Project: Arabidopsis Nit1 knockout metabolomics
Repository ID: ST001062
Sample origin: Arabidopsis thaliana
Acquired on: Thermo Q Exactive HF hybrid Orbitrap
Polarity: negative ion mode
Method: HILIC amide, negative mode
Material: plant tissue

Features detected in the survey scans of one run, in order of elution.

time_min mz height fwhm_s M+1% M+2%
7.97 294.045 1.1e6 7 - -
7.97 419.141 1.1e6 4 13 -
7.97 101.023 9.2e5 8 - -
7.97 111.019 8.7e5 2 - -
7.97 195.033 8.2e5 3 - -
7.97 105.018 6.9e5 3 - -
7.97 239.059 6.5e5 3 - -
7.97 188.056 6.2e5 4 - -
7.97 173.008 5.3e5 3 - -
7.97 154.998 5.1e5 3 - -
7.97 237.044 4.2e5 4 - -
7.97 277.054 4.1e5 6 - -
7.97 345.104 3.8e5 4 - -
7.97 202.072 3.6e5 2 - -
7.97 132.592 3.1e5 2 - -
7.97 221.049 3.0e5 3 - -
7.97 111.008 2.9e5 4 - -
7.97 133.435 2.7e5 3 - -
7.97 131.158 2.5e5 2 - -
7.97 307.067 2.5e5 2 - -
7.97 221.066 2.5e5 3 - -
7.97 310.019 2.4e5 8 - -
7.98 287.052 3.2e6 2 12 -
7.98 112.984 1.0e6 10 - -
7.98 72.992 8.5e5 4 - -
7.98 245.030 7.4e5 4 15 -
7.98 254.015 7.3e5 4 - -
7.98 417.080 6.6e5 2 - -
7.98 119.034 6.2e5 4 - -
7.98 117.018 5.8e5 3 - -
7.98 215.115 3.4e5 2 - -
7.98 85.028 3.3e5 2 - -
7.98 103.003 3.1e5 4 - -
7.98 359.120 3.0e5 3 - -
7.98 272.063 2.8e5 4 - -
7.99 303.072 3.4e6 2 14 -
7.99 366.068 6.9e5 2 12 -
7.99 305.045 3.3e5 3 - -
7.99 371.060 2.6e5 2 - -
7.99 88.039 4.1e6 3 - -
7.99 128.034 2.2e6 25 - -
7.99 160.061 5.9e5 3 - -
7.99 154.965 2.7e5 1 - -
7.99 159.029 2.5e5 4 - -
8.05 346.099 2.8e6 3 12 3
8.05 134.017 2.6e6 3 - -
8.05 146.081 1.0e6 3 8 -
8.05 493.178 1.0e6 3 25 -
8.05 341.091 6.8e5 2 15 -
8.05 159.077 5.6e5 3 - -
8.06 329.109 3.9e6 3 12 3
8.06 283.104 2.9e6 3 12 2
8.06 110.984 1.3e6 1 - -
8.06 319.080 3.2e5 2 - -
8.06 475.131 3.0e5 3 20 -
8.06 233.024 2.6e5 3 - -
8.06 395.096 2.8e6 2 11 5
8.06 78.958 6.8e5 1 - -
8.06 449.152 5.1e5 8 - -
8.06 183.974 4.2e5 2 - -
8.07 351.070 2.8e6 3 8 -
8.07 302.073 1.8e6 3 10 12
8.07 91.003 1.5e6 3 4 -
8.07 239.077 1.5e6 3 9 -
8.07 225.004 1.4e6 8 - -
8.07 101.023 1.1e6 6 - -
8.07 450.155 3.1e5 2 - -
8.07 216.062 2.9e5 2 - -
8.07 431.105 2.8e5 2 - -
8.07 204.033 2.8e5 2 - -
8.07 177.033 2.5e5 2 - -
8.07 275.054 2.5e5 3 - -
8.08 112.985 5.4e5 3 - -
8.09 266.067 2.5e5 3 - -
8.09 222.978 1.4e6 4 - -
8.09 310.057 1.2e6 3 14 -
8.10 356.953 3.6e5 4 - -
8.11 78.958 1.9e6 3 - -
8.12 233.078 3.7e5 3 - -
8.12 255.000 3.1e5 7 - -
8.12 250.039 2.9e5 4 - -
8.12 278.052 2.6e5 3 - -
8.12 291.036 2.5e5 7 - -
8.13 223.028 3.4e6 8 8 -
8.13 173.092 2.9e6 2 8 -
8.13 74.023 2.9e6 2 - -
8.13 202.035 2.0e6 5 8 -
8.13 295.104 2.0e6 2 15 -
8.13 133.017 1.8e6 2 - -
8.13 129.018 1.6e6 9 7 -
8.13 133.020 1.1e6 2 - -
8.13 305.045 7.1e5 5 - -
8.13 181.017 6.8e5 4 - -
8.13 195.962 6.1e5 7 - -
8.13 244.960 5.0e5 4 - -
8.13 133.043 4.9e5 4 - -
8.13 419.141 4.7e5 4 24 -
8.13 419.047 3.8e5 8 - -
8.13 133.022 3.5e5 3 - -
8.13 375.115 3.1e5 4 - -
8.13 407.096 3.0e5 5 - -
8.13 144.029 2.8e5 4 - -
8.13 89.023 1.3e6 5 - -
8.13 132.986 1.1e6 4 - -
8.13 259.091 7.7e5 3 14 -
8.13 211.070 6.7e5 4 - -
8.13 230.043 6.6e5 3 - -
8.13 204.087 6.2e5 3 - -
8.13 72.992 6.0e5 3 - -
8.13 72.008 4.4e5 3 - -
8.13 252.026 4.3e5 4 - -
8.13 103.003 3.6e5 5 - -
8.13 289.020 3.3e5 3 - -
8.13 209.012 2.9e5 3 - -
8.13 209.054 2.9e5 3 - -
8.13 275.065 2.8e5 3 - -
8.13 119.047 2.7e5 2 - -
8.13 189.004 2.7e5 3 - -
8.13 88.987 2.7e5 6 - -
8.14 133.040 9.6e5 5 - -
8.14 132.984 8.8e5 3 - -
8.14 320.054 8.5e5 2 - -
8.14 160.061 7.4e5 2 - -
8.14 188.056 5.5e5 4 - -
8.14 272.018 4.2e5 2 - -
8.14 186.038 3.8e5 5 - -
8.14 204.051 2.9e5 2 - -
8.14 395.119 2.7e5 3 - -
8.15 160.024 1.7e6 2 - -
8.15 304.034 1.1e6 2 - -
8.15 370.099 1.0e6 2 - -
8.15 321.059 7.0e5 5 - -
8.15 215.023 5.3e5 2 - -
8.15 131.034 4.4e5 6 - -
8.15 271.010 3.3e5 4 - -
8.15 203.103 3.1e5 3 - -
8.15 326.073 2.7e5 2 - -
8.16 235.046 1.6e6 5 - -
8.16 319.031 5.0e5 5 10 -
8.16 286.057 4.9e5 2 - -
8.16 568.084 4.1e5 2 - -
8.16 332.084 2.7e5 3 - -
8.16 101.023 1.5e6 3 9 -
8.16 205.035 4.3e5 3 - -
8.16 203.028 3.5e5 5 - -
8.17 91.002 2.1e6 8 - -
8.17 138.970 1.5e6 2 - -
8.17 94.980 2.7e5 3 - -
8.18 89.023 8.3e5 2 - -
8.18 243.062 7.9e5 8 13 -
8.19 146.965 8.7e5 5 - -
8.19 112.984 5.5e5 3 - -
8.19 265.057 2.8e5 2 - -
8.20 217.992 7.8e5 6 5 -
8.21 245.030 8.8e5 3 9 -
8.22 132.066 4.0e6 2 5 -
8.22 210.007 2.4e6 2 6 -
8.22 231.098 2.2e6 2 10 -
8.22 506.079 2.7e5 3 18 -
8.23 124.006 1.3e6 2 - -
8.23 166.017 9.7e5 2 - -
8.23 335.026 4.2e5 6 6 -
8.23 213.017 2.8e5 5 - -
8.23 160.061 2.6e6 3 6 -
8.23 91.003 1.7e6 2 - -
8.23 312.095 1.2e6 5 10 -
8.23 188.056 9.7e5 4 9 -
8.23 89.023 8.5e5 4 - -
8.23 344.040 8.2e5 2 10 -
8.23 204.051 4.7e5 2 - -
8.23 224.077 4.1e5 5 13 -
8.23 375.091 3.1e5 3 - -
8.23 159.077 2.7e5 3 - -
8.24 300.073 8.9e5 3 14 -
8.24 256.083 6.5e5 3 - -
8.25 122.024 2.9e5 3 - -
8.26 271.069 8.7e5 3 9 22
8.26 353.036 8.4e5 8 - -
8.26 250.018 3.2e5 7 - -
8.26 255.054 3.4e6 3 9 4
8.26 207.051 2.7e6 4 9 -
8.26 146.965 2.3e6 2 - -
8.26 71.012 1.9e6 3 - -
8.26 402.089 1.7e6 2 16 -
8.26 110.984 8.4e5 4 - -
8.26 112.984 8.3e5 5 - -
8.26 237.044 8.0e5 3 - -
8.26 254.015 7.7e5 4 - -
8.26 72.992 7.2e5 4 - -
8.26 87.007 6.7e5 4 - -
8.26 181.017 6.6e5 3 - -
8.26 105.018 6.4e5 3 - -
8.26 163.024 6.0e5 4 - -
8.26 236.089 5.5e5 2 - -
8.26 75.007 4.1e5 4 - -
8.26 339.093 3.2e5 3 - -
8.26 220.046 2.9e5 2 - -
8.26 131.159 2.6e5 4 - -
8.26 132.593 2.6e5 5 - -
8.27 163.060 2.5e6 3 7 -
8.27 193.035 1.5e6 4 5 -
8.27 174.040 7.8e5 3 - -
8.27 154.998 5.7e5 5 - -
8.27 241.080 5.2e5 2 - -
8.27 290.088 4.9e5 3 - -
8.27 131.082 4.0e5 2 - -
8.27 258.071 3.9e5 3 - -
8.27 308.074 3.9e5 2 - -
8.27 376.110 3.6e5 2 - -
8.27 374.094 3.5e5 3 - -
8.28 74.023 3.6e6 3 2 -
8.28 89.023 1.8e6 3 - -
8.28 131.034 8.8e5 4 - -
8.28 175.060 4.9e5 6 - -
8.28 233.024 4.7e5 2 - -
8.28 321.083 4.0e5 8 - -
8.28 248.922 3.1e5 5 - -
8.28 132.592 3.1e5 3 - -
8.28 301.020 3.0e5 4 - -
8.28 133.435 2.9e5 3 - -
8.29 187.941 1.8e6 8 - -
8.29 232.931 6.3e5 10 - -
8.29 245.114 5.7e5 2 - -
8.29 220.065 4.0e5 2 - -
8.29 85.028 2.9e5 4 - -
8.29 307.067 2.7e5 3 - -
8.30 515.210 1.9e6 2 28 -
8.30 533.137 1.9e6 5 25 -
8.30 453.102 1.7e6 5 13 54
8.30 607.174 3.5e5 2 - -
8.30 471.076 3.3e5 4 - -
8.30 311.044 2.7e5 2 - -
8.30 89.023 1.1e6 6 - -
8.30 515.162 4.6e5 2 - -
8.30 562.182 2.9e5 2 - -
8.31 377.086 4.1e6 5 15 29
8.31 623.205 5.3e5 2 - -
8.31 460.167 4.4e5 4 - -
8.32 477.148 3.6e6 3 15 -
8.32 491.162 3.5e6 3 19 6
8.32 96.778 2.3e6 3 - -
8.32 521.173 1.6e6 4 22 -
8.32 96.780 1.2e6 3 - -
8.32 101.026 1.1e6 4 - -
8.32 549.168 1.0e6 4 27 -
8.32 61.986 9.9e5 5 - -
8.32 85.277 8.9e5 2 - -
8.32 729.233 8.6e5 2 38 -
8.32 281.088 8.3e5 3 - -
8.32 505.178 6.1e5 3 17 -
8.32 431.104 5.7e5 5 - -
8.32 101.028 5.2e5 4 - -
8.32 85.279 4.6e5 2 - -
8.32 75.914 4.3e5 3 - -
8.32 489.147 3.5e5 3 - -
8.32 229.937 3.4e5 8 - -
8.32 241.012 3.2e5 2 - -
8.32 97.029 3.1e5 3 - -
8.32 396.588 2.5e5 2 - -
8.33 311.099 7.9e5 3 - -
8.33 663.200 3.7e5 4 - -
8.33 100.932 3.7e5 6 - -
8.34 160.061 1.1e6 2 - -
8.34 502.178 8.2e5 2 - -
8.34 577.163 3.8e5 2 - -
8.34 439.086 3.5e5 6 - -
8.35 91.002 1.9e6 7 - -
8.35 588.156 7.3e5 3 - -
8.36 345.083 5.3e5 2 - -
8.36 192.069 6.4e5 3 - -
8.38 174.040 7.4e5 3 - -
8.38 226.039 3.2e5 3 - -
8.39 359.120 3.8e6 3 13 3
8.39 538.178 8.3e5 3 28 -
8.39 447.136 6.9e5 3 22 -
8.39 112.984 6.4e5 5 - -
8.39 133.042 4.8e5 2 - -
8.39 301.020 3.3e5 5 - -
8.39 227.937 2.6e5 7 - -
8.40 479.162 6.3e5 3 18 -
8.40 349.091 5.4e5 3 11 30
8.40 505.142 4.3e5 3 22 -
8.40 523.189 3.7e5 3 20 -
8.40 531.205 5.0e5 3 18 -
8.40 503.210 4.5e5 2 27 -
8.41 105.018 5.7e5 2 - -
8.41 118.050 4.5e5 5 - -
8.41 274.066 3.8e5 2 - -
8.41 252.084 3.1e5 3 - -
8.41 171.077 2.6e5 3 - -
8.43 164.038 5.8e5 3 - -
8.43 217.992 5.4e5 3 - -
8.44 146.965 1.1e6 5 - -
8.44 203.103 5.6e5 2 - -
8.44 250.018 2.9e5 3 - -
8.44 135.029 2.1e6 6 - -
8.44 237.062 2.0e6 2 8 4
8.44 587.160 9.3e5 2 - -
8.44 230.039 5.2e5 2 - -
8.44 300.057 4.8e5 1 - -
8.44 247.094 3.1e5 4 - -
8.44 178.054 2.6e5 2 - -
8.44 559.165 2.5e5 2 - -
8.46 491.094 1.0e6 4 - -
8.46 459.184 4.1e5 5 - -
8.46 164.071 3.1e5 2 - -
8.47 502.147 8.4e5 3 - -
8.47 78.958 7.6e5 2 - -
8.47 208.057 6.7e5 4 - -
8.47 213.049 5.1e5 6 - -
8.47 242.080 2.5e6 3 - -
8.47 61.260 1.8e6 2 - -
8.47 125.035 1.2e6 3 - -
8.47 133.041 1.1e6 4 - -
8.47 144.581 1.1e6 3 - -
8.47 145.542 1.0e6 3 - -
8.47 61.261 9.4e5 2 - -
8.47 147.219 7.3e5 3 - -
8.47 487.179 6.4e5 4 - -
8.47 659.269 4.6e5 3 - -
8.47 152.995 4.2e5 2 - -
8.48 109.040 2.1e6 3 - -
8.48 101.071 1.4e6 3 - -
8.48 142.950 7.8e5 3 - -
8.48 84.044 5.6e5 3 - -
8.48 513.146 4.2e5 3 - -
8.49 149.086 4.5e5 3 - -
8.49 74.023 1.2e6 4 - -
8.49 98.024 9.2e5 3 - -
8.49 329.087 4.2e5 5 - -
8.50 116.034 1.7e6 2 - -
8.50 245.034 1.2e6 2 - -
8.50 84.269 1.2e6 3 - -
8.50 381.079 1.1e6 1 - -
8.50 319.091 8.9e5 2 - -
8.50 84.271 5.9e5 3 - -
8.50 436.087 5.0e5 2 - -
8.50 447.139 2.8e5 2 - -
8.51 91.002 1.9e6 5 - -
8.51 190.035 1.8e6 4 - -
8.51 145.094 8.3e5 2 - -
8.52 432.151 6.5e5 4 - -
8.53 187.072 2.0e6 4 10 -
8.53 366.091 6.1e5 3 - -
8.54 238.043 2.3e6 2 - -
8.54 115.014 1.9e6 2 - -
8.54 373.084 1.9e6 3 - -
8.54 221.030 1.4e6 3 6 26
8.54 87.007 1.3e6 3 - -
8.54 385.122 9.6e5 2 - -
8.54 158.020 9.6e5 3 - -
8.54 176.044 9.2e5 2 - -
8.54 421.098 9.1e5 3 - -
8.54 75.007 7.8e5 2 - -
8.54 72.992 6.6e5 3 - -
8.54 225.004 6.4e5 6 - -
8.54 367.074 5.5e5 3 - -
8.54 188.056 5.2e5 8 - -
8.54 291.036 5.1e5 3 - -
8.54 343.995 4.9e5 2 - -
8.54 517.164 4.9e5 2 - -
8.54 389.058 4.8e5 2 - -
8.54 204.051 4.8e5 3 - -
8.54 361.139 4.6e5 3 - -
8.54 341.095 4.6e5 2 - -
8.54 100.932 4.4e5 8 - -
8.54 273.025 3.9e5 2 - -
8.54 250.075 3.7e5 2 - -
8.54 241.046 3.7e5 6 - -
8.54 383.106 3.4e5 2 - -
8.54 87.775 3.4e5 2 - -
8.54 489.169 3.4e5 2 - -
8.54 103.003 3.3e5 3 - -
8.54 229.035 3.2e5 2 - -
8.54 195.033 3.0e5 6 - -
8.54 168.990 3.0e5 3 - -
8.54 239.059 2.8e5 3 - -
8.54 413.098 2.7e5 1 - -
8.54 367.052 2.7e5 3 - -
8.54 418.157 2.5e5 2 - -
8.54 307.031 2.5e5 2 - -
8.55 275.041 2.7e6 3 10 -
8.55 129.018 2.5e6 3 5 -
8.55 237.044 1.7e6 3 - -
8.55 71.012 1.6e6 8 - -
8.55 235.046 1.3e6 3 - -
8.55 301.020 1.2e6 3 - -
8.55 173.008 1.2e6 3 - -
8.55 234.025 9.9e5 3 - -
8.55 376.110 9.4e5 3 - -
8.55 277.104 9.2e5 4 - -
8.55 105.031 6.9e5 3 - -
8.55 111.008 6.5e5 3 - -
8.55 117.018 6.3e5 3 - -
8.55 96.968 6.2e5 7 - -
8.55 462.041 6.2e5 2 48 -
8.55 363.021 6.1e5 2 - -
8.55 233.030 5.9e5 3 - -
8.55 302.072 5.9e5 2 - -
8.55 197.990 5.7e5 2 - -
